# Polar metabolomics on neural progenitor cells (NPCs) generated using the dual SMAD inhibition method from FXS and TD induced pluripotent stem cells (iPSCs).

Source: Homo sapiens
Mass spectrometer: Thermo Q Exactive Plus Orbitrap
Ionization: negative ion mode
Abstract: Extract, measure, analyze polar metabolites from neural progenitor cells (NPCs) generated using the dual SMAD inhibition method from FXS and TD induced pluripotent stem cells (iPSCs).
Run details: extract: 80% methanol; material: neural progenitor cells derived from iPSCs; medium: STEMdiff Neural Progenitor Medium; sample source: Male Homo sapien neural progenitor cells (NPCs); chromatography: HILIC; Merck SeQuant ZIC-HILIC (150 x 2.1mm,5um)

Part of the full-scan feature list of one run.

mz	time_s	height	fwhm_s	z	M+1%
123.066	490	2.6e5	33	-	-
256.084	490	2.6e5	4	-	-
229.073	490	2.6e5	4	-	-
254.105	490	2.4e5	4	-	-
190.035	490	2.4e5	11	-	-
253.121	490	2.3e5	4	-	-
238.073	490	2.2e5	4	-	-
270.100	490	2.2e5	4	-	-
250.085	490	2.2e5	4	-	-
228.052	490	2.1e5	4	-	-
298.106	490	2.1e5	4	-	-
96.044	490	2.0e5	8	-	-
221.104	490	2.0e5	4	-	-
308.127	490	1.9e5	8	-	-
236.078	490	1.9e5	20	-	-
235.083	490	1.8e5	4	-	-
260.115	490	1.8e5	4	-	-
360.074	490	1.8e5	13	-	-
224.068	490	1.7e5	4	-	-
251.069	490	1.6e5	4	-	-
297.111	490	1.6e5	4	-	-
233.104	490	1.6e5	4	-	-
279.100	490	1.5e5	4	-	-
272.116	490	1.4e5	4	-	-
274.095	490	1.4e5	4	-	-
238.109	490	1.4e5	4	-	-
362.078	491	3.2e5	10	-	-
407.065	491	1.8e5	14	-	-
101.071	492	6.4e5	13	-	-
291.131	492	6.1e5	10	1	18
165.018	492	5.3e5	13	-	-
793.105	492	3.0e5	8	-	-
79.956	492	2.9e5	10	-	-
110.007	492	2.3e5	8	-	-
255.009	492	2.1e5	10	-	-
662.604	492	1.7e5	10	-	-
185.111	492	1.6e5	7	-	-
329.079	492	1.3e5	10	-	-
253.002	492	5.3e5	11	-	-
337.089	493	1.1e6	10	1	13
300.039	493	9.3e5	10	1	9
80.964	493	7.0e5	48	-	-
422.120	493	3.6e5	13	1	23
112.987	493	3.3e5	30	-	-
365.036	493	2.7e5	10	-	-
201.020	493	2.7e5	7	-	-
259.057	493	2.7e5	8	-	-
234.991	493	2.6e5	10	-	-
171.102	493	2.2e5	16	-	-
830.153	493	2.0e5	7	-	-
243.038	493	1.2e5	4	-	-
278.998	494	6.8e5	10	-	-
375.037	494	3.6e5	8	1	23
278.002	494	1.5e5	10	-	-
357.027	494	1.4e5	8	-	-
438.098	494	1.2e5	13	-	-
351.057	495	8.6e5	7	1	14
189.003	495	6.6e5	13	-	-
257.078	495	5.8e5	10	-	-
292.059	495	5.6e5	10	-	-
444.115	495	2.7e5	14	1	14
145.117	495	2.7e5	7	-	-
160.070	495	2.5e5	18	-	-
266.088	495	1.8e5	4	-	-
275.089	495	1.5e5	20	-	-
379.069	495	3.5e5	17	1	12
271.004	495	2.1e5	11	-	-
356.976	496	6.2e5	12	1	15
84.044	496	3.0e5	18	-	-
320.082	496	2.2e5	11	-	-
481.165	496	2.1e5	11	1	17
355.980	496	1.7e5	14	-	-
94.037	496	1.6e5	14	-	-
306.027	496	1.4e5	8	-	-
343.076	496	2.8e5	8	1	12
329.087	496	1.3e5	16	-	-
192.066	498	4.1e5	8	-	-
459.170	498	3.0e5	13	1	26
466.124	498	2.5e5	8	1	13
126.018	498	2.3e5	14	-	-
305.063	498	2.2e5	7	-	-
125.071	498	1.7e5	10	-	-
450.129	498	1.4e5	13	1	15
126.055	498	1.3e5	7	-	-
323.073	498	1.4e5	7	-	-
487.178	499	5.0e5	8	1	19
341.109	499	3.9e5	11	-	-
103.039	499	1.5e5	11	-	-
353.073	499	1.9e5	7	-	-
167.043	500	1.1e6	21	-	-
299.097	500	6.4e5	7	1	11
135.030	500	4.1e5	6	-	-
168.040	500	2.4e5	6	-	-
137.054	500	2.3e5	16	-	-
93.044	500	2.2e5	17	-	-
117.054	500	2.0e5	13	-	-
139.014	500	1.9e5	11	-	-
103.998	500	1.8e5	18	-	-
192.088	500	1.7e5	7	-	-
262.048	500	1.6e5	6	-	-
156.040	500	1.5e5	7	-	-
85.039	500	1.4e5	7	-	-
337.078	500	1.3e5	7	-	-
190.080	500	1.3e5	6	-	-
412.032	501	1.7e5	11	-	-
117.019	502	6.8e5	8	-	-
149.054	502	3.2e5	20	-	-
141.066	502	2.7e5	18	-	-
157.086	502	2.1e5	10	-	-
193.035	502	2.0e5	20	-	-
302.100	502	2.0e5	11	-	-
135.038	502	1.8e5	13	-	-
194.056	502	1.8e5	6	-	-
496.110	502	2.3e5	8	-	-
377.002	502	1.8e5	11	-	-
474.115	502	1.5e5	8	1	42
364.089	502	1.4e5	7	-	-
144.065	503	7.7e5	11	-	-
170.045	503	5.6e5	14	-	-
265.019	503	5.5e5	8	-	-
431.091	503	4.2e5	7	1	16
90.970	503	2.3e5	21	-	-
299.025	503	2.1e5	13	-	-
264.023	503	1.6e5	8	-	-
344.032	503	2.4e5	16	-	-
342.997	503	1.4e5	8	-	-
679.107	503	1.3e5	16	-	-
100.984	505	2.8e5	24	-	-
107.060	505	2.3e5	10	-	-
123.038	505	2.0e5	7	-	-
209.067	505	1.9e5	6	-	-
350.041	505	1.9e5	8	-	-
172.957	505	1.9e5	14	-	-
74.992	505	1.8e5	16	-	-
471.105	505	1.8e5	13	-	-
134.054	505	1.4e5	6	-	-
657.124	506	4.9e5	14	1	23
636.147	506	6.7e5	11	-	-
324.093	506	1.3e5	11	-	-
204.051	507	9.5e5	11	-	-
637.142	507	2.1e5	13	-	-
306.038	507	1.3e5	3	-	-
306.250	508	1.8e5	14	-	-
391.095	508	1.5e5	11	-	-
117.019	509	1.1e6	8	-	-
225.089	509	9.9e5	3	1	15
203.057	509	6.8e5	16	-	-
230.104	509	6.5e5	3	-	-
304.061	509	6.3e5	10	-	-
158.071	509	6.1e5	21	-	-
172.051	509	6.1e5	16	-	-
354.061	509	6.0e5	7	-	-
199.073	509	5.9e5	21	-	-
155.035	509	5.9e5	20	-	-
226.073	509	5.7e5	3	-	-
229.084	509	5.5e5	3	-	-
135.019	509	5.4e5	20	-	-
142.040	509	5.3e5	21	-	-
143.035	509	5.0e5	7	-	-
149.035	509	5.0e5	20	-	-
185.046	509	5.0e5	21	-	-
361.119	509	4.9e5	7	-	-
189.041	509	4.6e5	7	-	-
244.084	509	4.6e5	3	-	-
240.089	509	4.5e5	4	-	-
207.088	509	4.4e5	8	-	-
182.046	509	4.4e5	16	-	-
132.039	509	4.2e5	7	-	-
242.105	509	4.1e5	3	-	-
227.068	509	4.1e5	3	-	-
219.088	509	4.0e5	21	-	-
168.041	509	4.0e5	10	-	-
223.073	509	3.9e5	3	-	-
269.116	509	3.9e5	8	-	-
144.019	509	3.7e5	13	-	-
267.100	509	3.7e5	3	-	-
167.056	509	3.5e5	10	-	-
178.073	509	3.5e5	17	-	-
108.032	509	3.3e5	24	-	-
147.055	509	3.3e5	20	-	-
246.100	509	3.2e5	3	-	-
197.057	509	3.1e5	10	-	-
217.084	509	3.1e5	17	-	-
215.093	509	2.8e5	17	-	-
127.014	509	2.8e5	14	-	-
197.082	509	2.8e5	20	-	-
164.057	509	2.8e5	16	-	-
221.068	509	2.7e5	3	-	-
243.062	509	2.7e5	12	-	-
259.095	509	2.7e5	3	-	-
134.046	509	2.7e5	59	-	-
271.095	509	2.6e5	4	-	-
124.014	509	2.6e5	23	-	-
285.111	509	2.5e5	7	-	-
278.116	509	2.4e5	6	-	-
268.095	509	2.4e5	8	-	-
168.077	509	2.3e5	10	-	-
226.084	509	2.3e5	4	-	-
287.126	509	2.1e5	7	-	-
233.068	509	2.1e5	3	-	-
244.120	509	2.0e5	8	-	-
101.034	509	1.9e5	14	-	-
221.104	509	1.8e5	7	-	-
250.085	509	1.8e5	3	-	-
260.079	509	1.8e5	8	-	-
96.044	509	1.8e5	14	-	-
236.094	509	1.7e5	11	-	-
224.057	509	1.7e5	6	-	-
283.095	509	1.6e5	8	-	-
223.083	509	1.6e5	4	-	-
324.121	509	1.5e5	6	-	-
238.109	509	1.5e5	6	-	-
233.104	509	1.5e5	8	-	-
299.126	509	1.4e5	6	-	-
224.068	509	1.4e5	8	-	-
242.079	509	1.4e5	8	-	-
276.100	509	1.4e5	7	-	-
270.100	509	1.3e5	7	-	-
234.063	509	1.3e5	4	-	-
272.116	509	1.3e5	6	-	-
292.096	509	1.2e5	6	-	-
258.111	509	1.2e5	4	-	-
651.114	509	2.3e5	11	1	33
488.028	510	4.0e5	12	-	-
76.519	510	3.9e5	13	-	-
305.045	510	2.3e5	10	-	-
160.006	510	2.0e5	8	-	-
143.045	510	1.9e5	16	-	-
303.487	510	1.6e5	8	-	-
288.066	512	7.2e5	11	1	13
232.084	512	5.1e5	4	-	-
254.078	512	3.7e5	11	-	-
100.003	512	3.3e5	18	-	-
282.111	512	3.3e5	7	-	-
410.050	512	2.7e5	13	-	-
245.079	512	1.8e5	6	-	-
308.126	512	1.8e5	6	-	-
298.106	512	1.6e5	7	-	-
118.050	512	1.4e5	6	-	-
190.081	512	1.4e5	6	-	-
263.105	512	1.4e5	6	-	-
308.700	512	1.4e5	8	-	-
323.137	512	1.3e5	4	-	-
310.105	512	1.3e5	6	-	-
283.132	512	1.3e5	7	-	-
228.089	512	7.3e5	4	-	-
223.073	512	3.3e5	4	-	-
242.068	512	2.4e5	8	-	-
306.111	512	2.4e5	6	-	-
228.099	512	2.3e5	10	-	-
256.084	512	2.2e5	7	-	-
306.048	512	2.2e5	13	-	-
306.038	512	1.9e5	6	-	-
294.111	512	1.8e5	4	-	-
279.100	512	1.5e5	6	-	-
265.084	512	1.4e5	8	-	-
200.056	513	1.1e6	13	-	-
217.073	513	5.0e5	17	-	-
273.092	513	2.7e5	11	-	-
270.111	513	2.0e5	6	-	-
210.088	513	2.0e5	7	-	-
100.998	513	1.9e5	11	-	-
231.088	513	1.9e5	4	-	-
345.087	513	1.8e5	10	-	-
122.054	513	1.7e5	17	-	-
112.003	513	1.6e5	8	-	-
312.121	513	1.5e5	7	-	-
295.094	513	1.4e5	8	-	-
306.100	513	3.4e5	12	-	-
78.958	514	4.7e5	6	-	-
475.098	514	2.7e5	9	1	35
459.086	514	2.6e5	10	-	-
382.100	514	2.5e5	7	-	-
497.095	514	2.3e5	7	-	-
264.109	514	2.2e5	12	-	-
488.162	514	2.1e5	7	-	-
124.039	514	1.8e5	21	-	-
306.244	514	1.6e5	10	-	-
303.494	514	1.5e5	7	-	-
529.119	514	1.3e5	7	-	-
113.023	514	1.3e5	6	-	-
308.693	514	1.3e5	3	-	-
250.019	515	1.6e5	7	-	-
104.034	516	1.1e6	13	-	-
168.027	516	1.0e6	13	-	-
521.133	516	6.7e5	6	1	18
315.069	516	3.9e5	7	-	-
110.984	516	1.8e5	7	-	-
337.051	516	1.4e5	6	-	-
327.997	516	1.2e5	7	-	-
337.063	516	3.3e5	8	-	-
543.115	516	2.1e5	7	-	-
331.046	516	1.2e5	7	-	-
117.019	517	8.8e5	6	-	-
147.042	517	5.8e5	11	-	-
253.084	517	4.0e5	5	-	-
221.068	517	3.2e5	4	-	-
99.007	517	2.3e5	8	-	-
250.094	517	1.8e5	10	-	-
511.125	517	1.8e5	6	-	-
108.032	517	1.8e5	6	-	-
101.034	517	1.8e5	8	-	-
165.066	517	1.6e5	6	-	-
299.126	517	1.4e5	4	-	-
289.106	517	1.2e5	3	-	-
228.053	517	1.2e5	6	-	-
498.133	517	1.2e5	8	-	-
489.143	518	2.7e5	7	1	22
383.084	518	2.7e5	7	-	-
468.130	518	1.4e5	13	-	-
177.040	519	6.3e5	35	-	-
134.046	519	4.5e5	8	-	-
172.929	519	3.9e5	13	-	-
121.059	519	2.4e5	24	-	-
145.191	519	1.8e5	6	-	-
146.906	519	1.8e5	6	-	-
331.055	519	1.6e5	8	-	-
681.214	519	1.3e5	6	-	-
343.076	519	6.1e5	9	1	12
175.161	520	3.9e5	13	-	-
76.987	520	3.6e5	13	-	-
186.025	520	2.4e5	10	-	-
122.032	520	1.6e5	15	-	-
407.089	520	1.3e5	7	-	-
397.115	522	3.4e5	8	-	-
196.022	522	3.2e5	11	-	-
72.008	522	2.8e5	11	-	-
72.992	522	2.4e5	34	-	-
106.043	522	2.3e5	6	-	-
96.992	522	2.3e5	10	-	-
97.106	522	2.0e5	14	-	-
267.073	522	1.3e5	17	-	-
152.011	523	1.0e6	14	-	-
71.012	523	3.3e5	14	-	-
371.071	523	3.2e5	8	1	13
351.094	523	1.6e5	13	-	-
168.042	524	9.6e5	11	-	-
174.112	524	5.6e5	14	-	-
228.064	524	4.7e5	11	-	-
357.107	524	2.6e5	8	-	-
427.125	524	1.8e5	13	-	-
534.161	524	1.5e5	8	-	-
695.245	524	1.2e5	8	-	-
174.022	526	3.2e5	6	-	-
197.083	526	2.0e5	6	-	-
113.023	526	1.6e5	8	-	-
243.075	526	1.5e5	11	-	-
280.036	527	6.1e5	14	1	5
117.019	527	5.9e5	4	-	-
134.046	527	5.7e5	13	-	-
240.089	527	4.4e5	10	-	-
223.073	527	3.3e5	17	1	5
548.192	527	2.6e5	11	1	17
329.061	527	2.3e5	7	1	10
271.095	527	2.1e5	27	-	-
192.066	527	2.1e5	10	-	-
186.066	527	2.0e5	6	-	-
188.046	527	1.9e5	6	-	-
301.066	527	1.9e5	11	-	-
181.051	527	1.7e5	6	-	-
235.074	527	1.5e5	6	-	-
280.096	527	1.4e5	21	-	-
308.127	527	1.3e5	17	-	-
160.061	529	9.7e5	17	-	-
132.038	529	2.6e5	7	-	-
343.091	529	1.7e5	10	-	-
162.040	530	3.6e5	16	-	-
89.042	530	2.8e5	21	-	-
153.041	530	2.0e5	10	-	-
181.072	530	2.0e5	14	-	-
315.096	530	2.0e5	10	-	-
164.071	530	1.4e5	8	-	-
287.050	531	4.5e5	7	1	6
154.011	531	4.3e5	11	-	-
300.049	531	3.6e5	13	-	-
187.081	531	2.5e5	18	-	-
85.039	531	2.2e5	11	-	-
272.054	531	1.3e5	13	-	-
337.079	532	2.6e5	8	-	-
520.146	532	1.6e5	10	1	15
166.061	533	1.1e6	24	-	-
117.019	533	1.0e6	7	-	-
134.071	533	9.7e5	30	-	-
135.030	533	9.3e5	11	-	-
161.082	533	9.2e5	20	-	-
96.008	533	8.9e5	18	-	-
228.089	533	8.6e5	19	-	-
178.061	533	8.4e5	18	-	-
119.060	533	7.6e5	23	-	-
191.093	533	7.0e5	23	-	-
146.054	533	7.0e5	28	-	-
137.046	533	6.8e5	18	-	-
98.035	533	6.5e5	17	-	-
193.072	533	6.2e5	18	-	-
158.071	533	6.1e5	20	-	-
199.062	533	6.0e5	25	-	-
199.073	533	5.8e5	18	-	-
243.100	533	5.8e5	20	-	-
158.035	533	5.6e5	18	-	-
143.035	533	5.6e5	20	-	-
